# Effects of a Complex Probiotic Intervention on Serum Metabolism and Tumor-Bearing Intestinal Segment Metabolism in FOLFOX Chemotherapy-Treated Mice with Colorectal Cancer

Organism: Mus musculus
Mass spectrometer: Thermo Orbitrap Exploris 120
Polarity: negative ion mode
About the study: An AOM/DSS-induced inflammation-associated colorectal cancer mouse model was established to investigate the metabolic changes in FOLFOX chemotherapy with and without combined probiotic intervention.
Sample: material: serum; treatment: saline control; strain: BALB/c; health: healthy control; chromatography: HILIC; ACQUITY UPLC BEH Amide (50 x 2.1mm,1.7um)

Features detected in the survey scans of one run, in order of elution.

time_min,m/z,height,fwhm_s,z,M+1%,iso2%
3.10,236.860,1.2e5,6,-,-,-
3.10,296.098,1.1e5,4,-,-,-
3.10,334.837,1.1e5,5,-,-,-
3.10,432.814,6.9e4,5,-,-,-
3.10,103.003,4.5e4,11,-,-,-
3.10,450.843,4.4e4,5,-,-,-
3.10,278.928,4.3e4,11,-,-,-
3.10,590.810,2.9e4,3,-,-,-
3.10,451.820,2.6e4,6,-,-,-
3.10,434.812,2.5e4,4,-,-,-
3.10,514.817,2.4e4,5,-,-,-
3.11,162.939,4.2e5,8,-,-,-
3.11,116.035,3.4e5,5,-,-,-
3.11,158.045,6.3e4,5,-,-,-
3.11,376.905,5.1e4,16,-,-,-
3.11,493.831,4.0e4,6,-,-,-
3.11,164.937,3.7e4,8,-,-,-
3.11,216.987,3.5e4,4,-,-,-
3.11,432.872,3.5e4,8,-,-,-
3.11,530.848,3.5e4,7,-,-,-
3.11,628.824,2.7e4,6,-,-,-
3.11,353.843,2.3e4,7,-,-,-
3.12,474.882,4.9e4,13,-,-,-
3.12,174.992,3.6e4,13,-,-,-
3.12,217.029,3.4e4,7,-,-,-
3.12,133.014,3.1e4,11,-,-,-
3.14,196.072,2.7e5,3,-,-,-
3.14,334.895,3.9e4,10,-,-,-
3.14,236.918,2.6e4,10,-,-,-
3.14,575.834,2.5e4,7,-,-,-
3.14,477.857,2.3e4,7,-,-,-
3.15,242.051,3.9e5,7,1,8,2
3.15,556.885,2.7e4,8,-,-,-
3.15,318.863,2.4e4,10,-,-,-
3.17,341.083,2.0e5,7,1,12,-
3.17,88.040,1.9e5,3,-,-,-
3.17,173.056,1.3e5,3,-,-,-
3.17,253.056,4.7e4,7,-,-,-
3.17,325.088,3.7e4,7,-,-,-
3.17,240.036,2.3e4,7,-,-,-
3.19,458.908,2.8e4,7,-,-,-
3.21,271.154,7.6e4,2,-,-,-
3.21,170.057,3.0e4,6,-,-,-
3.22,199.097,1.1e5,3,-,-,-
3.22,307.083,2.3e4,4,-,-,-
3.23,360.931,3.2e4,7,-,-,-
3.25,201.113,1.3e5,3,-,-,-
3.25,442.934,2.5e4,5,-,-,-
3.27,246.980,1.3e6,2,-,-,-
3.28,89.024,1.9e6,5,-,-,-
3.28,680.955,1.5e6,3,-,-,-
3.28,141.060,7.0e5,3,-,-,-
3.28,402.998,6.6e5,8,-,-,-
3.28,463.011,4.4e5,9,-,-,-
3.29,373.009,1.6e6,7,-,-,-
3.29,537.014,1.3e6,7,-,-,-
3.29,485.001,8.4e5,7,-,-,-
3.29,291.006,7.8e5,7,-,-,-
3.29,567.004,7.4e5,7,-,-,-
3.29,710.979,6.9e5,7,-,-,-
3.29,731.010,5.4e5,5,-,-,-
3.29,472.002,5.2e5,7,-,-,-
3.29,73.029,4.8e5,3,-,-,-
3.29,417.035,4.3e5,8,-,-,-
3.30,698.997,1.7e6,5,-,-,-
3.30,91.222,1.2e6,5,-,-,-
3.30,100.334,9.9e5,5,-,-,-
3.30,649.007,8.6e5,7,-,-,-
3.30,1078.370,7.7e5,3,-,-,-
3.30,89.891,6.3e5,3,-,-,-
3.30,116.972,5.3e5,6,-,-,-
3.30,401.040,4.8e5,5,-,-,-
3.30,77.555,4.7e5,5,-,-,-
3.30,608.988,3.9e5,5,-,-,-
3.30,95.778,2.8e5,3,-,-,-
3.32,70.449,1.7e6,5,-,-,-
3.32,97.672,1.6e6,4,-,-,-
3.32,619.017,1.5e6,5,-,-,-
3.32,79.560,1.4e6,5,-,-,-
3.32,82.111,1.4e6,6,-,-,-
3.32,1180.052,1.0e6,3,-,-,-
3.32,106.783,1.0e6,4,-,-,-
3.32,1160.372,1.0e6,3,-,-,-
3.32,109.445,8.1e5,5,-,-,-
3.32,1141.026,7.4e5,3,-,-,-
3.32,88.671,6.9e5,3,-,-,-
3.32,94.447,6.4e5,3,-,-,-
3.32,103.558,6.4e5,3,-,-,-
3.32,96.757,6.3e5,5,-,-,-
3.32,1070.715,6.2e5,5,-,-,-
3.32,85.335,5.2e5,3,-,-,-
3.32,1097.717,5.0e5,3,3,252,-
3.32,137.759,5.0e5,4,-,-,-
3.32,118.557,4.9e5,3,-,-,-
3.32,115.894,4.9e5,5,-,-,-
3.32,102.227,4.7e5,3,-,-,-
3.32,306.013,4.6e5,5,-,-,-
3.32,783.024,4.4e5,5,-,-,-
3.32,97.783,4.3e5,3,-,-,-
3.32,108.114,4.2e5,3,-,-,-
3.32,581.040,4.1e5,5,-,-,-
3.32,93.116,4.0e5,3,-,-,-
3.32,104.890,3.9e5,3,-,-,-
3.32,337.235,3.7e5,8,-,-,-
3.32,79.671,3.3e5,3,-,-,-
3.32,103.040,3.1e5,16,-,-,-
3.33,1079.490,1.7e6,5,-,-,-
3.33,1125.387,1.0e6,3,-,-,-
3.33,1196.029,5.0e5,3,-,-,-
3.33,82.003,4.6e5,8,-,-,-
3.33,826.014,4.4e5,3,-,-,-
3.33,80.780,4.0e5,3,-,-,-
3.33,319.037,3.6e5,5,-,-,-
3.33,70.560,3.4e5,4,-,-,-
3.34,1120.491,1.8e6,5,2,68,-
3.34,701.020,7.7e5,5,-,-,-
3.34,483.043,5.0e5,7,-,-,-
3.35,1131.969,2.0e6,5,-,-,-
3.35,72.999,1.5e6,7,-,-,-
3.35,455.012,1.4e6,7,-,-,-
3.35,575.493,1.4e6,4,-,-,-
3.35,927.465,1.4e6,3,2,99,-
3.35,1009.467,1.3e6,5,-,-,-
3.35,968.466,1.2e6,4,-,-,-
3.35,673.025,1.1e6,7,1,31,-
3.35,1132.472,1.0e6,5,-,-,-
3.35,942.994,1.0e6,7,-,-,-
3.35,1050.470,9.3e5,5,-,-,-
3.35,171.027,9.0e5,9,-,-,-
3.35,636.490,6.1e5,3,-,-,-
3.35,1184.953,6.1e5,6,-,-,-
3.35,595.489,5.0e5,7,-,-,-
3.35,155.032,4.8e5,7,-,-,-
3.35,124.001,4.3e5,7,-,-,-
3.35,73.111,3.1e5,4,-,-,-
3.36,845.462,2.0e6,3,2,54,-
3.36,635.988,1.9e6,4,-,-,-
3.36,669.477,1.9e6,5,-,-,-
3.36,729.972,1.9e6,3,-,-,-
3.36,1061.948,1.8e6,6,-,-,-
3.36,804.461,1.4e6,3,-,-,-
3.36,886.464,1.3e6,4,-,-,-
3.36,628.475,1.3e6,4,2,52,-
3.36,676.990,1.3e6,5,-,-,-
3.36,1102.949,1.2e6,3,-,-,-
3.36,1114.930,1.1e6,3,-,-,-
3.36,533.990,1.1e6,5,-,-,-
3.36,1091.471,1.0e6,6,2,122,-
3.36,1143.950,9.9e5,5,2,69,-
3.36,770.974,8.8e5,3,-,-,-
3.36,1155.933,6.8e5,6,-,-,-
3.36,811.976,6.8e5,3,-,-,-
3.36,1021.449,6.3e5,3,-,-,-
3.36,717.992,6.1e5,3,-,-,-
3.36,980.447,5.7e5,3,-,-,-
3.36,730.474,3.9e5,4,-,-,-
3.36,553.011,3.3e5,8,-,-,-
3.37,721.957,2.0e6,4,1,14,-
3.37,979.945,1.9e6,3,-,-,-
3.37,647.970,1.9e6,4,-,-,-
3.37,897.943,1.7e6,3,-,-,-
3.37,688.970,1.7e6,3,-,-,-
3.37,938.944,1.5e6,3,1,31,-
3.37,856.940,1.5e6,3,-,-,-
3.37,1032.927,1.5e6,3,1,26,-
3.37,127.001,1.3e6,9,-,-,-
3.37,815.939,1.2e6,4,2,60,-
3.37,950.924,1.1e6,3,-,-,-
3.37,606.969,1.1e6,4,2,38,-
3.37,763.460,1.0e6,3,2,77,-
3.37,966.956,1.0e6,4,-,-,-
3.37,884.953,9.7e5,4,-,-,-
3.37,141.031,9.2e5,6,-,-,-
3.37,774.938,9.1e5,3,-,-,-
3.37,741.952,8.8e5,3,-,-,-
3.37,991.925,8.4e5,3,-,-,-
3.37,553.985,8.4e5,3,-,-,-
3.37,722.458,8.4e5,3,-,-,-
3.37,700.952,7.8e5,4,-,-,-
3.37,587.474,7.6e5,4,-,-,-
3.37,782.955,7.3e5,3,-,-,-
3.37,898.443,7.1e5,3,-,-,-
3.37,909.923,6.4e5,3,-,-,-
3.37,864.958,5.8e5,3,-,-,-
3.37,389.999,5.6e5,8,-,-,-
3.37,1048.959,5.5e5,3,-,-,-
3.37,689.472,5.2e5,3,-,-,-
3.37,857.444,5.0e5,3,-,-,-
3.37,648.471,4.6e5,3,-,-,-
3.37,141.001,4.4e5,8,-,-,-
3.37,835.936,4.1e5,3,-,-,-
3.37,992.426,4.0e5,2,-,-,-
3.37,958.937,3.2e5,3,-,-,-
3.37,742.454,3.1e5,3,-,-,-
3.37,554.489,2.6e5,3,-,-,-
3.38,532.981,1.8e6,6,-,-,-
3.38,252.045,1.7e6,2,-,-,-
3.38,545.971,1.0e6,4,-,-,-
3.38,598.953,9.7e5,6,-,-,-
3.38,868.921,8.7e5,4,1,33,-
3.38,604.017,8.2e5,4,-,-,-
3.38,733.937,7.3e5,3,-,-,-
3.38,565.967,5.7e5,4,2,39,-
3.38,802.950,5.2e5,5,-,-,-
3.38,683.488,4.8e5,3,-,-,-
3.38,642.487,4.6e5,2,-,-,-
3.38,692.936,4.3e5,4,-,-,-
3.38,823.955,4.2e5,3,-,-,-
3.38,753.933,3.6e5,4,-,-,-
3.38,640.455,3.4e5,4,-,-,-
3.38,962.908,3.1e5,3,-,-,-
3.38,822.976,2.8e5,3,-,-,-
3.38,921.905,2.6e5,3,-,-,-
3.39,622.078,1.4e6,3,-,-,-
3.39,450.978,1.3e6,7,1,11,-
3.39,639.954,9.6e5,4,-,-,-
3.39,704.081,7.0e5,2,-,-,-
3.39,215.039,6.9e5,3,-,-,-
3.39,456.044,6.1e5,3,-,-,-
3.39,538.046,5.5e5,3,-,-,-
3.39,522.015,5.1e5,3,-,-,-
3.39,119.016,4.5e5,3,-,-,-
3.39,892.048,4.4e5,3,-,-,-
3.39,659.949,4.3e5,5,-,-,-
3.39,827.921,3.2e5,4,-,-,-
3.39,210.035,2.8e5,3,-,-,-
3.39,440.012,2.8e5,3,-,-,-
3.39,599.454,2.5e5,3,-,-,-
3.39,726.014,2.3e5,3,-,-,-
3.39,128.032,2.1e5,3,-,-,-
3.39,179.037,2.1e5,3,-,-,-
3.39,712.930,2.1e5,4,-,-,-
3.40,646.039,1.7e6,3,-,-,-
3.40,480.055,1.5e6,3,-,-,-
3.40,728.042,1.3e6,3,-,-,-
3.40,316.049,1.3e6,2,-,-,-
3.40,398.052,1.3e6,3,-,-,-
3.40,234.046,1.1e6,3,-,-,-
3.40,152.043,1.0e6,2,-,-,-
3.40,562.057,9.8e5,3,-,-,-
3.40,564.037,9.6e5,3,-,-,-
3.40,810.045,6.5e5,3,-,-,-
3.40,263.096,5.9e5,3,-,-,-
3.40,482.034,4.9e5,2,-,-,-
3.40,668.021,4.6e5,2,-,-,-
3.40,586.019,2.7e5,3,-,-,-
3.40,551.484,1.9e5,3,-,-,-
3.40,400.031,1.7e5,2,-,-,-
3.40,249.025,1.6e5,3,-,-,-
3.41,172.957,1.9e6,3,-,-,-
3.41,196.993,7.5e5,3,-,-,-
3.41,786.919,4.2e5,5,-,-,-
3.41,101.024,4.0e5,15,-,-,-
3.41,182.031,3.5e5,3,-,-,-
3.41,720.948,3.4e5,5,-,-,-
3.41,638.945,3.2e5,7,-,-,-
3.41,155.001,2.3e5,8,-,-,-
3.41,745.918,2.2e5,4,-,-,-
3.41,94.980,2.0e5,3,-,-,-
3.41,113.024,1.9e5,4,-,-,-
3.41,671.931,1.8e5,5,-,-,-
3.41,839.901,1.8e5,3,-,-,-
3.41,195.050,1.6e5,3,-,-,-
3.41,71.014,1.4e5,3,-,-,-
3.41,144.024,9.8e4,3,-,-,-
3.41,124.040,9.0e4,9,-,-,-
3.43,368.975,8.7e5,7,1,8,-
3.43,101.980,2.4e5,5,-,-,-
3.43,577.947,2.0e5,6,-,-,-
3.43,569.932,1.7e5,6,-,-,-
3.43,798.900,1.6e5,2,-,-,-
3.43,112.985,1.6e5,5,-,-,-
3.43,892.883,1.2e5,6,-,-,-
3.43,137.024,1.1e5,3,-,-,-
3.43,851.883,1.1e5,3,-,-,-
3.43,115.003,1.0e5,3,-,-,-
3.43,716.897,9.6e4,8,-,-,-
3.44,516.950,4.9e5,7,-,-,-
3.44,434.947,3.6e5,6,-,-,-
3.44,704.916,3.0e5,8,-,-,-
3.44,622.914,2.5e5,7,-,-,-
3.44,610.933,2.2e5,5,-,-,-
3.44,663.915,1.6e5,6,-,-,-
3.44,630.930,1.5e5,7,-,-,-
3.44,116.928,1.4e5,7,-,-,-
3.44,810.881,1.4e5,5,-,-,-
3.44,528.930,1.2e5,4,-,-,-
3.44,589.928,1.2e5,5,-,-,-
3.44,744.910,1.0e5,5,-,-,-
3.44,695.893,9.4e4,5,-,-,-
3.44,769.878,9.1e4,5,-,-,-
3.44,100.985,8.1e4,6,-,-,-
3.44,227.201,7.6e4,15,-,-,-
3.44,601.908,7.3e4,6,-,-,-
3.44,277.216,6.7e4,11,-,-,-
3.44,904.865,6.4e4,5,-,-,-
3.44,257.238,6.1e4,9,-,-,-
3.44,895.841,5.0e4,6,-,-,-
3.45,220.118,1.0e6,3,-,-,-
3.45,146.082,3.9e5,3,-,-,-
3.45,201.025,2.9e5,15,1,13,-
3.45,303.232,2.8e5,29,-,-,-
3.45,352.944,2.5e5,6,-,-,-
3.45,253.216,2.4e5,15,1,14,-
3.45,429.036,2.0e5,3,-,-,-
3.45,156.990,2.0e5,15,-,-,-
3.45,556.942,1.7e5,6,-,-,-
3.45,728.878,1.5e5,5,-,-,-
3.45,540.911,1.3e5,5,-,-,-
3.45,662.906,1.0e5,5,-,-,-
3.45,646.876,8.8e4,6,-,-,-
3.45,198.049,8.3e4,2,-,-,-
3.45,822.861,7.3e4,6,-,-,-
3.45,736.893,7.1e4,5,-,-,-
3.45,789.877,5.1e4,5,-,-,-
3.45,269.211,4.4e4,13,-,-,-
3.45,1001.805,3.2e4,6,-,-,-
3.45,760.855,2.9e4,5,-,-,-
3.46,217.002,6.6e5,17,1,6,-
3.46,286.973,5.0e5,7,-,-,-
3.46,204.970,3.3e5,7,-,-,-
3.46,270.941,1.5e5,6,-,-,-
3.46,474.940,1.3e5,5,1,40,-
3.46,392.937,1.2e5,5,-,-,-
3.46,642.910,1.1e5,5,-,-,-
3.46,740.858,8.1e4,3,-,-,-
3.46,581.913,7.8e4,5,-,-,-
3.46,687.876,7.4e4,4,-,-,-
3.46,834.842,7.3e4,5,-,-,-
3.46,654.890,6.5e4,5,-,-,-
3.46,125.899,6.2e4,9,-,-,-
3.46,916.845,5.9e4,5,-,-,-
3.46,376.905,3.9e4,3,-,-,-
3.46,590.430,3.8e4,5,-,-,-
3.46,717.400,3.7e4,6,-,-,-
3.46,564.872,3.6e4,3,-,-,-
3.46,483.965,2.7e4,6,-,-,-
3.47,310.934,7.4e4,5,-,-,-
3.47,634.895,7.2e4,6,-,-,-
3.47,580.903,5.8e4,6,-,-,-
3.47,781.860,5.1e4,4,-,-,-
3.47,672.432,4.6e4,4,-,-,-
3.47,344.957,4.4e4,17,-,-,-
3.47,188.939,4.2e4,5,-,-,-
3.47,846.824,4.0e4,4,-,-,-
3.47,435.951,2.9e4,4,-,-,-
3.48,216.087,1.8e5,2,-,-,-
3.48,675.896,1.1e5,6,-,-,-
3.48,981.808,6.1e4,5,-,-,-
3.48,875.843,5.9e4,7,-,-,-
3.48,337.093,4.3e4,3,-,-,-
3.48,560.907,4.2e4,5,-,-,-
3.48,140.993,3.6e4,4,-,-,-
3.48,666.871,3.2e4,4,-,-,-
3.48,842.860,3.2e4,4,-,-,-
3.48,141.062,2.4e4,4,-,-,-
3.49,99.006,1.9e6,4,-,-,-
3.49,262.954,4.1e4,7,-,-,-
3.49,146.957,3.5e4,5,-,-,-
3.49,195.905,2.9e4,17,-,-,-
3.51,286.059,8.8e5,3,-,-,-
3.51,239.076,5.4e5,3,-,-,-
3.51,179.055,4.5e5,4,1,8,-
3.51,242.051,2.4e5,4,-,-,-
3.51,368.062,1.8e5,3,-,-,-
3.52,173.081,1.3e5,3,-,-,-
3.53,341.108,3.3e5,3,-,-,-
3.53,121.029,3.0e5,2,-,-,-
3.53,404.103,1.2e5,3,-,-,-
3.53,173.092,7.8e4,5,-,-,-
3.53,259.129,2.6e4,6,-,-,-
3.53,700.922,2.3e4,6,-,-,-
3.54,249.996,3.9e5,3,-,-,-
3.54,193.036,4.0e4,2,-,-,-
3.56,290.019,7.2e5,2,-,-,-
3.56,614.929,3.4e4,15,-,-,-
3.57,146.973,3.5e4,14,-,-,-
3.58,272.882,4.0e4,14,-,-,-
3.58,429.992,2.7e4,14,-,-,-
3.60,225.064,1.2e5,3,-,-,-
3.60,224.023,1.2e5,3,-,-,-
3.60,217.119,6.2e4,3,-,-,-
3.60,146.958,4.4e4,13,-,-,-
3.60,548.955,4.2e4,16,-,-,-
3.60,147.962,4.0e4,17,-,-,-
3.60,146.959,4.0e4,6,-,-,-
3.60,495.964,2.7e4,15,-,-,-
3.60,236.952,2.4e4,16,-,-,-
3.61,466.953,3.6e4,15,-,-,-
3.61,173.009,3.1e4,2,-,-,-
3.61,696.929,2.6e4,10,-,-,-
3.61,654.920,2.3e4,10,-,-,-
3.61,971.486,2.2e4,4,2,94,-
3.62,108.093,4.7e4,2,-,-,-
3.62,159.066,4.0e4,3,-,-,-
3.62,313.930,3.9e4,13,-,-,-
3.62,162.939,3.2e4,13,-,-,-
3.62,577.969,2.8e4,13,-,-,-
3.64,657.320,7.2e4,2,-,-,-
3.65,150.031,6.0e4,5,-,-,-
